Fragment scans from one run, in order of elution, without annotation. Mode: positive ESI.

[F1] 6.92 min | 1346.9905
strong (>30%): 136.074 120.082 284.122 129.102 245.078 242.149 204.082
medium (5-30%): 152.056 169.095 91.056 189.124 183.117 684.621 656.343 684.865 219.114 201.122 132.100 112.051 244.090 648.831 119.051

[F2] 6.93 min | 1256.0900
strong (>30%): 120.081 129.102 284.123 685.107 656.583 136.074 189.123 632.080 103.053 226.119 631.822 656.347 211.146 684.860 219.111 713.386 656.843 203.104 101.071 183.148 912.801 185.088

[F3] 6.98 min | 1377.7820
strong (>30%): 129.101 120.082 284.122 136.075 285.122 879.773 656.340 631.821 219.113 913.486 171.114 685.355 865.766 1316.700 244.091 452.227 189.121 186.072 238.114
medium (5-30%): 169.133 183.110 656.595

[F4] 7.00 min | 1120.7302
strong (>30%): 244.093 120.080 357.140
medium (5-30%): 129.102 246.108 136.076 229.082 357.176 470.226 571.271 235.107 227.103 159.077 216.098 199.108 319.197 229.115 201.123 187.068 242.148 343.159 214.155

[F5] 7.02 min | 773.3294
strong (>30%): 129.102 120.082 159.092 110.072 136.075 226.153
medium (5-30%): 213.084 185.165 240.133 199.109 227.105 121.086 233.163 430.211 171.112 187.073 311.173 201.123 340.192 371.196 132.082 199.072

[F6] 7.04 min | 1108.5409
strong (>30%): 120.080 244.091 129.102 357.140 136.075 228.134 199.108 229.085 246.108
medium (5-30%): 227.101 159.091 240.135 427.184 514.211 159.076 453.196 275.170 470.224 357.173 312.151 260.101 101.071

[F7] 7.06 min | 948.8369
strong (>30%): 129.101 120.081 159.090
medium (5-30%): 136.075 226.154 213.085 199.142 227.103 132.083 169.097 185.165 215.102 254.150 197.127 809.427 288.121 110.073 460.247 258.121 201.120 893.990 130.062

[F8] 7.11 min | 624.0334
strong (>30%): 622.029
medium (5-30%): 540.006
weak (<5%): 477.989 558.014 475.993 393.971 455.986 624.032 331.952

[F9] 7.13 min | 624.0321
strong (>30%): 622.029
medium (5-30%): 540.005 477.990
weak (<5%): 558.014 393.970 475.991 455.986 624.033 331.954 415.972

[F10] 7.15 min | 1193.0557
strong (>30%): 120.081 136.075 129.104 159.092 284.125 130.063 301.147 201.122 183.147 160.095 213.087
medium (5-30%): 226.119 366.144 357.175 204.089 238.110 243.131 684.609 217.083 211.141 244.090 268.162

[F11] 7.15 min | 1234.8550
strong (>30%): 120.081 129.102 138.054 136.077 685.110 159.090 284.126 183.150 226.151 525.260 104.053 110.072 219.109 132.080
medium (5-30%): 436.886 115.057 731.139 132.101 341.146 195.084 639.332 114.054

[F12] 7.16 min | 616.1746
strong (>30%): 616.175 557.163
medium (5-30%): 558.165 614.179 498.148
weak (<5%): 559.168 555.166 133.084 102.066 177.110 540.006 558.447 558.287 556.166 606.791 555.913 571.112 187.077 571.264 207.783 440.127 262.131

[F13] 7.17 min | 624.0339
strong (>30%): 622.029
medium (5-30%): 540.005 477.988
weak (<5%): 558.016 393.969 475.992 455.985 415.968 413.976 624.035

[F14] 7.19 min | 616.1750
strong (>30%): 616.176 557.162
medium (5-30%): 558.166 614.178 555.165 559.168
weak (<5%): 498.147 543.143 556.172 129.099 558.273 499.155 496.149

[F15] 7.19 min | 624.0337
strong (>30%): 622.029
medium (5-30%): 540.005
weak (<5%): 477.989 558.015 393.969 475.991 455.986 413.975 624.032

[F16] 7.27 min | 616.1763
strong (>30%): 616.177 557.163
medium (5-30%): 558.166 614.180
weak (<5%): 555.166 498.149 559.168 556.168 499.153

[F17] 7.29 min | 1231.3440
strong (>30%): 615.168 616.172 1231.346 617.174
medium (5-30%): 571.175 120.082 613.167 199.105 498.148 597.154 284.123 189.119 204.083 159.091 129.101 226.119 298.174 136.076 614.172 572.178 168.066 685.118

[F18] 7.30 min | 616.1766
strong (>30%): 616.177 557.163
medium (5-30%): 558.166 614.180
weak (<5%): 559.167 498.150 555.166 499.151

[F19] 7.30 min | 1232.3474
strong (>30%): 615.167 616.172 1232.346
medium (5-30%): 571.176 120.079 617.176 572.181 618.176 136.076 597.154 498.149 614.177 189.124 129.101 684.878 557.160 1229.350 613.173 110.073
weak (<5%): 645.600 168.067 204.086

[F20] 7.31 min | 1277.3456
strong (>30%): 615.168 616.174 1231.348 1232.347
medium (5-30%): 571.178 617.175 1233.351 120.080 1229.349 136.076 284.122 1230.354 572.181 204.085 159.095 613.180 143.119 684.605 618.175 656.579 189.126 129.102

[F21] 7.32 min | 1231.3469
strong (>30%): 615.168 616.170 571.178 1231.346
medium (5-30%): 617.178 120.080 572.182 613.172 1229.345 597.160 136.075 129.103 618.181 498.148 614.176 284.124 542.135 573.182
weak (<5%): 159.090 615.256 677.872 244.094

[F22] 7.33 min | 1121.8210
strong (>30%): 326.171 136.076 794.402 120.080 204.133 314.116 183.149 315.127 907.488 1020.570 244.093 1091.610 454.228 242.149 795.405 525.264 631.340 129.103 317.219 1021.576 616.177 185.127

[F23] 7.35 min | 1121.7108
strong (>30%): 326.170 120.081 794.402 136.076 204.134 315.128 183.149 907.488 631.340 1020.572 314.117 129.102 454.230 244.092 1091.610
medium (5-30%): 217.063 1092.607 795.407 525.266 284.197 211.143 242.149

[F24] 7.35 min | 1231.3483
strong (>30%): 615.168 616.174 1231.350
medium (5-30%): 571.178 617.175 572.177 498.147 613.172 560.149 129.102 110.070 120.078 614.179 598.153 684.864 650.085 1229.353
weak (<5%): 219.111 226.155 597.153 1213.330 618.179

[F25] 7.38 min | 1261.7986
strong (>30%): 794.402 326.171 454.228 204.134 314.116 907.486 741.323 315.127 631.340 1091.607 1020.571 120.081 525.266 1092.610 129.101 616.174 795.405 136.075 183.149 244.092 908.490 1021.570

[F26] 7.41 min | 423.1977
strong (>30%): 423.197
medium (5-30%): 208.032 305.148 165.038 145.102 266.906 307.863 149.022 175.993 342.955 247.924 362.848
weak (<5%): 189.891 339.994 365.960 143.998 129.103 285.882 160.990 203.051 213.835 233.016

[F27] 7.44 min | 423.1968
strong (>30%): 423.200
medium (5-30%): 245.931 94.118 212.885 288.921 195.086 335.960 133.066 284.848 340.185 157.888 324.864 185.006 384.958 248.077 170.123 349.156 271.868 156.896 212.051 221.885 309.011

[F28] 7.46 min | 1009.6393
strong (>30%): 136.076 120.080 326.170 183.149 244.091 129.102 794.402 315.128 204.133 284.198 907.485 314.114 454.228 525.267 631.340 171.113
medium (5-30%): 242.148 157.134 313.185 185.128 217.064 211.143

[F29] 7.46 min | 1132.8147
strong (>30%): 616.173 136.076 129.102 204.135 907.489 454.229 794.403 120.081 314.115 276.135 631.334 156.046 284.196 242.149 326.171 1020.564 183.148 314.147 318.177 221.131 428.213 795.419

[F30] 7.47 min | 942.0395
strong (>30%): 129.102 120.081 136.075 616.178
medium (5-30%): 216.098 110.071 173.128 716.440 618.179 326.171 823.509 259.099 159.092 187.072 207.108 242.147 187.142 277.119 698.403 200.136 630.417 213.082

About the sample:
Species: Homo sapiens
Instrument: maXis
Study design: Human gastrointestinal mucosal biopsies and stool were profiled by untargeted LC-MS metabolomics. Aqueous and organic extraction fractions were measured separately.
This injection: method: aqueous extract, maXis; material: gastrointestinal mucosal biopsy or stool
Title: Human dataset
Keywords: Human, Gastrointestinal tract
Repository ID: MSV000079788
